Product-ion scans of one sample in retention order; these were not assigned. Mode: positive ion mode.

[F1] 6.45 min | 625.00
91.054 22
114.092 51
123.081 25
149.024 40
160.076 64
201.048 31
207.067 37
254.191 32
258.222 93
265.109 29
266.192 55
268.207 33
270.222 100
272.238 42
279.094 26
280.208 23
282.223 24
349.198 25
351.215 23
385.122 26
493.169 40
519.388 39

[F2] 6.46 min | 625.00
114.092 49
123.081 29
149.024 38
160.076 60
201.048 24
207.066 38
254.191 38
258.222 91
265.108 29
266.192 52
268.207 39
270.222 100
272.238 46
279.095 24
280.207 24
282.223 21
341.067 23
349.197 22
351.213 24
493.170 51
519.389 31
571.180 27

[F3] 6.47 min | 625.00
114.091 44
123.081 24
149.024 38
160.076 55
182.117 32
201.047 24
207.066 35
254.191 49
258.222 86
265.108 30
266.192 51
268.207 42
270.222 100
272.238 45
279.095 25
280.206 22
282.222 22
303.205 28
349.198 23
351.213 32
493.169 51
571.179 62

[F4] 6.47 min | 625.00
114.092 38
123.081 22
149.024 31
160.076 55
182.117 28
201.048 22
207.066 34
254.191 44
258.222 73
265.108 27
266.193 51
268.207 37
270.222 96
272.238 40
279.095 22
282.221 20
303.204 24
349.199 20
351.214 32
493.169 42
571.179 100
572.182 29

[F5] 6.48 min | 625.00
114.092 35
123.081 17
149.024 26
160.076 43
182.119 19
201.048 17
207.066 31
254.191 37
258.223 65
265.108 20
266.192 42
268.207 28
270.222 76
272.238 38
279.094 17
329.137 18
349.197 17
351.214 26
493.169 23
569.128 22
571.180 100
572.183 26

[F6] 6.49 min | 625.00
114.092 40
123.081 23
149.024 34
160.076 55
201.048 22
207.066 43
254.191 47
258.222 71
265.108 26
266.192 46
268.207 31
270.223 88
272.237 50
279.095 24
284.237 22
329.137 44
351.214 23
455.226 40
493.169 23
569.127 35
571.179 100
572.183 30

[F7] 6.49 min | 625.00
91.054 28
114.092 45
123.081 26
128.062 25
149.024 50
160.076 60
207.066 56
254.192 51
258.222 87
265.108 37
266.192 47
268.207 28
270.222 100
272.238 67
279.093 25
284.237 30
329.137 79
455.226 90
461.144 34
520.373 24
569.128 32
571.179 66

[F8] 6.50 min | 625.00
91.055 27
114.092 38
115.055 23
123.081 23
149.024 65
160.076 54
207.066 58
254.191 43
258.222 74
265.107 48
266.192 36
270.222 93
272.238 68
279.094 23
284.238 26
329.137 100
341.067 24
439.100 23
455.225 99
456.230 23
461.142 55
571.180 26

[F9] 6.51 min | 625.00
91.055 28
105.034 21
114.092 34
115.054 20
128.063 22
149.024 74
160.076 46
193.050 22
201.048 23
207.066 60
254.191 31
258.222 60
265.108 56
266.192 32
270.222 84
272.238 51
284.236 21
329.136 100
341.066 34
439.100 31
455.226 75
461.142 71

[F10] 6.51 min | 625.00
91.055 29
105.034 24
114.092 40
115.055 22
149.024 77
160.076 51
207.066 58
254.192 33
258.222 59
265.108 63
266.192 36
270.222 84
272.238 46
279.094 22
284.238 21
313.107 26
329.137 100
341.067 36
349.199 21
439.100 31
455.226 42
461.143 82

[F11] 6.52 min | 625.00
91.055 31
105.034 24
114.092 38
149.024 66
160.076 54
201.048 23
207.066 55
254.191 30
258.222 57
265.108 62
266.192 39
270.222 88
272.238 47
279.096 21
280.206 25
282.221 21
313.105 36
329.137 100
341.065 22
349.197 21
439.100 23
461.142 77

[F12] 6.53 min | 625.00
91.055 30
105.034 31
114.092 44
149.024 61
160.076 60
207.066 63
254.192 43
258.223 67
265.108 75
266.193 47
268.206 28
270.222 96
272.238 46
279.095 28
280.207 65
282.222 26
313.106 43
329.138 96
349.200 26
461.143 100
541.169 31
571.180 35

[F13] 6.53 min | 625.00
91.055 23
105.034 18
114.092 33
149.024 44
160.076 45
207.066 56
254.191 30
258.222 48
265.108 70
266.192 32
268.206 23
270.222 68
272.238 36
279.095 18
280.207 88
313.105 27
329.137 42
349.197 18
461.143 100
462.146 23
541.169 23
571.179 43

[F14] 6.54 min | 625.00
91.055 14
114.091 25
149.024 37
160.076 30
207.066 45
254.191 17
258.222 33
265.108 62
266.192 17
268.207 18
270.222 44
272.238 25
280.207 73
281.210 15
282.222 14
284.237 13
313.106 13
329.136 13
461.142 100
462.146 24
541.169 14
571.180 31

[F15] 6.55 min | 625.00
114.092 16
123.081 8
149.024 30
160.076 20
189.055 8
207.066 39
254.191 13
258.222 22
265.108 57
266.111 9
266.193 13
268.206 13
270.222 29
272.238 18
280.207 44
281.210 9
282.221 9
284.237 8
373.218 8
461.143 100
462.146 21
571.180 15

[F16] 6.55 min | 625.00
114.092 14
123.081 8
149.024 27
160.076 20
189.056 7
201.048 7
207.066 37
254.191 10
258.222 16
265.108 57
266.111 8
266.193 12
268.206 13
270.222 25
272.238 15
280.206 26
282.221 8
284.237 9
373.220 10
461.143 100
462.145 20
571.181 7

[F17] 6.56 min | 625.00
114.092 15
123.082 7
135.081 9
149.024 27
160.076 20
189.056 8
207.066 37
254.192 10
258.223 17
265.108 57
266.192 12
268.208 15
270.222 24
272.238 16
279.194 11
280.206 16
282.222 7
284.237 9
286.091 11
373.219 13
461.143 100
462.147 20

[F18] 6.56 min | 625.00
114.092 17
135.081 12
149.024 30
160.076 28
207.066 41
254.192 12
258.222 18
265.108 57
266.192 16
268.207 20
270.222 28
272.237 19
279.194 21
280.206 16
284.237 12
286.091 14
317.221 11
373.220 19
441.246 13
461.143 100
462.146 21
569.128 15

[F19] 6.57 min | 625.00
114.092 20
135.081 15
149.024 35
160.076 42
207.066 46
258.223 20
265.108 59
266.192 21
268.207 22
270.222 32
272.238 25
279.194 26
280.204 14
282.223 13
284.238 15
286.091 13
317.221 16
373.219 23
441.247 18
461.143 100
462.146 20
569.128 26

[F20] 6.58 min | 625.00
114.092 22
149.024 34
160.076 49
201.047 13
207.066 44
254.192 14
257.108 17
258.223 19
265.108 60
266.193 22
268.207 18
270.222 31
272.238 24
279.195 18
280.205 14
282.223 25
284.237 15
361.076 15
373.220 27
461.143 100
462.146 22
569.127 28

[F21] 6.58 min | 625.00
114.092 18
149.024 31
160.077 42
201.048 10
207.066 40
254.192 12
257.107 18
258.223 16
265.108 59
266.192 16
268.207 12
270.222 25
272.238 22
280.205 10
282.222 48
283.227 11
284.237 14
373.221 25
461.143 100
462.146 22
569.128 17
620.426 15

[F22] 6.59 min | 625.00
114.092 16
115.055 9
149.024 26
160.076 31
189.055 9
207.066 38
254.193 11
257.107 16
258.223 12
265.108 58
266.112 9
266.192 14
268.207 10
270.222 19
272.238 18
282.222 70
283.226 16
284.236 13
373.220 25
461.142 100
462.146 21
620.426 20

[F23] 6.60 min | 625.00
114.092 14
115.054 7
149.024 22
160.076 24
189.056 8
207.066 33
254.191 7
257.107 11
258.222 10
265.108 54
266.110 7
266.192 14
268.207 10
270.222 18
272.238 17
282.223 69
283.226 16
284.236 11
373.219 24
461.142 100
462.146 21
620.425 17

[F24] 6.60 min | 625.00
114.092 14
149.024 21
160.076 23
189.055 7
207.066 30
252.174 10
254.192 7
257.107 9
258.222 11
265.108 53
266.193 14
268.207 11
270.222 19
272.238 19
280.205 8
282.222 52
283.226 11
284.235 10
373.219 25
461.142 100
462.146 21
620.426 12

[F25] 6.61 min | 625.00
114.092 19
115.055 9
149.024 24
160.076 27
207.066 33
236.145 14
252.175 17
258.223 13
265.108 55
266.193 18
268.207 13
270.222 24
272.238 30
279.094 9
280.206 9
282.223 40
283.228 9
284.236 14
373.220 31
461.143 100
462.147 21
620.425 9

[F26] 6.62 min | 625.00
114.092 24
149.024 26
160.076 34
201.048 12
205.079 14
207.066 38
236.144 21
252.176 20
258.222 17
261.067 20
265.108 56
266.192 23
268.207 18
270.222 33
272.238 41
279.095 13
280.207 14
282.222 28
284.237 19
373.220 37
461.143 100
462.147 21

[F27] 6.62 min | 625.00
114.092 31
149.024 31
160.076 46
205.077 24
207.066 41
236.144 26
252.176 21
258.222 22
261.067 42
265.108 60
266.193 36
268.207 23
270.222 43
272.238 51
280.205 18
282.222 26
284.237 28
349.198 18
373.219 44
461.143 100
462.147 20
620.425 25

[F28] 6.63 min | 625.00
114.092 38
123.081 22
149.024 36
160.077 55
205.078 33
207.066 50
236.145 23
258.223 26
261.066 52
265.108 60
266.192 48
268.207 27
270.223 58
272.238 59
279.094 20
282.222 22
284.238 36
349.199 22
373.219 45
461.143 100
462.146 22
620.425 53

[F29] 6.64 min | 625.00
114.092 36
123.081 20
149.024 33
160.076 53
205.078 24
207.066 48
258.223 27
261.067 42
265.109 62
266.193 47
268.207 33
270.222 49
272.238 56
279.094 20
280.206 20
282.222 23
284.238 37
349.199 23
373.220 36
397.203 39
461.142 100
620.425 60

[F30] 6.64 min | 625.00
114.092 35
149.024 31
160.077 49
201.047 19
207.066 43
258.222 25
261.067 19
265.108 58
266.193 43
268.206 31
270.222 40
272.238 46
279.094 20
280.205 19
284.236 36
349.197 19
373.219 25
397.202 99
398.206 21
461.142 100
462.147 21
620.425 42

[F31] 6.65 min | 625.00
114.092 17
123.081 11
149.024 17
160.076 29
207.066 23
258.223 12
265.108 33
266.195 21
268.207 20
270.222 21
272.238 26
279.094 10
284.236 22
349.198 10
351.214 10
397.203 100
398.206 20
447.293 10
461.143 58
462.146 13
507.341 16
620.424 12

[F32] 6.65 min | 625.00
91.055 9
114.092 15
123.081 9
149.024 13
160.076 25
201.047 9
207.066 19
258.222 9
265.108 26
266.193 15
268.207 16
270.222 18
272.238 24
280.206 9
284.237 18
397.202 100
398.206 21
413.169 10
447.292 10
461.143 46
462.146 10
507.340 10

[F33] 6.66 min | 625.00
114.092 15
123.081 9
149.024 12
160.076 26
201.048 9
207.066 17
249.149 9
254.190 9
258.223 11
265.108 23
266.192 14
268.207 16
270.222 19
272.237 27
279.094 10
284.237 20
303.166 13
397.202 100
398.205 20
413.172 11
447.291 13
461.143 39

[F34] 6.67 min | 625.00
114.092 16
149.024 11
160.076 28
201.048 9
207.066 14
249.149 10
254.191 11
258.223 10
265.108 18
266.193 13
268.207 16
270.222 17
272.238 31
284.237 22
303.167 18
369.169 10
397.202 100
398.205 22
413.170 12
447.293 20
461.142 27
557.222 13

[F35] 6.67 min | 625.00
91.055 11
114.092 16
160.076 26
201.048 11
207.066 14
254.190 12
265.108 14
266.191 13
268.207 17
270.222 20
272.238 36
273.186 11
282.223 13
284.237 24
303.167 20
397.202 100
398.205 21
413.169 15
447.293 29
461.143 18
557.221 25
615.244 12

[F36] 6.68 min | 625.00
114.092 20
123.081 13
160.076 31
201.047 12
207.066 15
254.190 13
265.108 13
266.192 14
268.207 19
270.222 23
272.238 43
279.094 15
280.206 13
282.222 25
284.237 28
303.164 18
397.203 100
398.205 21
413.171 13
447.293 43
557.222 48
615.243 14

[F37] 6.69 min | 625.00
91.055 21
114.092 34
123.081 22
160.076 53
201.047 21
207.066 24
254.190 22
266.193 26
268.207 32
270.222 38
272.238 77
279.094 24
280.207 23
282.222 75
284.238 51
303.162 24
397.202 100
398.206 21
447.293 95
448.296 21
557.222 88
615.241 25

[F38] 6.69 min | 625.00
114.092 29
123.081 19
160.076 53
201.047 21
207.067 22
248.143 18
254.191 23
266.191 25
268.207 27
270.223 34
272.238 68
279.094 22
280.207 21
282.222 71
284.237 46
349.199 18
371.199 24
397.202 41
447.293 100
448.297 22
557.221 59
615.241 43

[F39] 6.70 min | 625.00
114.092 24
123.081 15
160.076 45
201.047 17
207.066 17
248.144 17
254.192 19
266.192 22
268.208 22
270.222 25
272.238 54
279.094 15
280.207 16
282.222 52
284.237 40
351.212 15
371.200 23
447.293 100
448.297 20
557.223 25
615.243 77
616.245 23

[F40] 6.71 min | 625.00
84.960 13
114.092 21
123.081 13
160.076 40
201.047 15
207.066 18
254.192 18
266.191 17
268.207 17
270.223 20
272.238 47
279.095 15
280.207 16
282.222 27
284.237 39
349.199 13
351.215 13
371.199 15
447.293 95
448.296 21
615.243 100
616.246 33

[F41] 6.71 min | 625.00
114.092 17
123.081 13
160.076 36
207.066 15
254.192 13
266.192 17
268.207 16
270.150 13
270.222 19
272.238 41
279.095 12
280.206 12
282.222 17
284.238 31
321.168 14
349.198 13
351.213 12
447.293 100
448.296 21
451.231 14
615.242 88
616.246 27

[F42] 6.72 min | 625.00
114.092 16
123.081 11
160.076 28
201.048 11
207.066 14
265.107 11
266.193 16
268.207 17
270.150 11
270.222 16
272.238 34
279.094 11
280.207 11
282.222 10
284.238 32
321.168 16
351.214 12
447.293 100
448.296 22
502.206 11
615.242 54
616.246 16

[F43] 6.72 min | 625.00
114.092 14
123.081 9
160.076 27
201.048 9
207.066 12
265.108 10
266.192 15
268.207 16
270.222 12
272.238 31
279.095 11
280.206 11
282.223 10
284.237 28
321.169 13
349.199 10
351.214 8
407.112 10
447.293 100
448.296 22
502.206 9
615.243 22

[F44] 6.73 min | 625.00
84.960 9
91.055 9
114.092 13
123.082 10
160.076 25
201.048 10
207.067 14
210.149 9
265.108 9
266.192 17
268.207 16
270.223 14
272.238 32
279.095 13
280.207 11
284.238 30
286.253 11
321.169 10
331.236 13
407.113 11
447.293 100
448.297 22

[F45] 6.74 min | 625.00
84.960 9
114.092 13
128.067 9
149.024 8
160.076 25
201.047 9
207.066 12
210.149 15
265.109 9
266.192 16
268.207 17
270.222 13
272.238 33
279.095 10
280.207 11
282.221 9
284.238 31
286.253 15
331.236 35
349.199 9
447.293 100
448.297 22

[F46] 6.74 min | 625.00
114.092 12
123.081 10
128.068 12
160.076 27
201.047 10
207.066 12
210.149 22
266.192 15
268.207 20
270.222 14
272.238 35
279.095 11
280.206 11
282.222 10
284.237 31
286.253 21
287.174 14
331.236 55
332.239 11
349.198 9
447.293 100
448.296 20

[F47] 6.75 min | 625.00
114.092 13
123.081 10
128.067 11
160.076 25
201.048 12
207.065 10
210.149 21
266.192 13
268.207 18
270.222 13
272.238 36
279.094 11
280.207 10
282.222 12
284.237 32
286.253 20
287.174 29
331.236 55
332.239 9
349.198 9
447.293 100
448.297 21

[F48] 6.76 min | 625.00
84.961 10
114.093 14
123.081 12
160.076 27
201.047 12
207.066 13
210.149 19
265.108 10
266.192 14
268.207 19
270.222 13
272.238 38
279.095 12
280.207 12
282.223 14
284.238 34
285.149 9
286.254 21
287.174 46
331.236 44
447.293 100
448.297 21

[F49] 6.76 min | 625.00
114.092 16
123.081 12
160.076 31
201.047 13
207.066 17
210.149 13
265.108 19
266.192 15
268.207 19
270.222 14
272.238 43
279.095 14
280.207 14
282.222 13
284.238 38
286.254 21
287.174 51
331.236 25
447.293 100
448.296 20
503.308 15
511.159 23

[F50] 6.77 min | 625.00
114.092 15
123.081 13
149.024 28
160.076 36
201.048 14
207.066 26
254.192 12
265.108 51
266.192 15
268.207 15
270.222 14
272.238 43
279.096 15
280.208 15
284.238 41
286.254 19
287.173 40
447.293 84
448.296 18
503.310 20
511.158 100
512.162 24

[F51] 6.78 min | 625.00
114.092 6
149.024 24
160.076 13
201.047 6
207.066 19
254.192 5
265.108 43
266.111 6
266.194 6
268.207 7
272.238 19
279.095 6
280.206 6
284.238 17
286.253 7
287.173 10
378.227 8
447.293 28
448.297 6
503.309 6
511.158 100
512.162 26

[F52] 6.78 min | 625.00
149.024 21
160.076 7
207.066 17
265.108 41
266.112 6
272.238 10
284.238 9
378.225 4
447.293 12
511.158 100
512.162 25
513.165 5

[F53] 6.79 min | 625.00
149.024 22
160.076 5
207.066 16
265.108 41
266.111 6
272.238 8
284.238 7
447.294 8
511.158 100
512.161 26
513.164 5
527.133 4

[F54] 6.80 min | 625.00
149.024 22
160.076 5
207.066 16
265.108 41
266.111 6
272.238 7
284.238 7
447.292 5
511.158 100
512.161 26
513.164 5
527.132 4

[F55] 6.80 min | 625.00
149.024 20
160.076 6
207.066 17
265.108 38
266.111 6
272.238 9
284.238 8
447.292 4
511.158 100
512.161 25
513.165 5
527.132 4

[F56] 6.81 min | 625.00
149.024 21
160.076 8
207.066 19
265.108 37
266.111 5
272.238 11
284.238 11
511.158 100
512.162 26
513.165 5
527.133 4

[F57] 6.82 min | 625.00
149.024 22
160.076 9
207.066 25
265.108 36
266.111 5
272.238 12
277.142 6
280.207 4
284.238 13
453.116 6
511.158 100
512.161 26
513.164 5
527.133 5

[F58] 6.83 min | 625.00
149.024 22
160.076 7
195.138 4
207.066 26
265.108 31
266.112 5
272.238 10
277.141 6
284.238 10
305.101 4
453.115 6
511.158 100
512.161 26
513.165 5
527.133 4

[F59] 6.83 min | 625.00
149.024 21
160.076 7
207.066 26
265.108 32
266.110 4
272.237 9
277.142 4
284.238 10
305.100 4
453.115 6
511.157 100
512.161 25
513.164 5
527.131 4

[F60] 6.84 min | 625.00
149.024 21
160.077 9
201.048 5
207.066 26
265.108 32
266.112 4
266.192 4
268.207 5
272.237 10
279.094 4
284.238 11
305.101 5
453.116 6
511.158 100
512.162 25
513.165 4
527.133 4

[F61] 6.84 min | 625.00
123.081 4
149.024 21
160.076 11
201.047 7
207.066 28
265.108 31
266.111 5
266.192 6
268.207 6
272.238 12
279.095 7
280.206 4
284.238 15
305.100 5
453.117 6
491.318 4
511.158 100
512.162 25
513.166 5
527.134 4

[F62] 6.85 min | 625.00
84.960 5
123.081 5
149.024 25
160.076 15
201.047 11
207.066 33
265.107 32
266.192 8
268.207 8
272.238 18
274.274 17
279.094 10
280.206 6
284.238 20
286.254 5
305.101 5
349.197 5
453.117 10
491.319 5
511.158 100
512.162 24
513.165 5

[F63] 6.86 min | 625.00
149.024 40
160.076 17
189.055 8
201.047 11
207.066 43
256.265 8
265.108 34
268.206 8
272.238 20
274.275 60
275.278 10
279.094 11
280.207 7
284.238 21
286.253 9
297.040 10
355.082 8
453.116 26
454.120 6
503.224 6
511.158 100
512.162 25

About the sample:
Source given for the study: cover crops
Study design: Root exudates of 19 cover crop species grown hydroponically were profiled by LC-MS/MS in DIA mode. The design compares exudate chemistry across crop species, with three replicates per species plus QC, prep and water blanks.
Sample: material: root exudate; method: UPLC T3 column, positive mode, Q-TOF DIA; setting: hydroponic
Project: CoverCrop RootExudates LCMS/MS DIA
Keywords: cover crops, root exudates
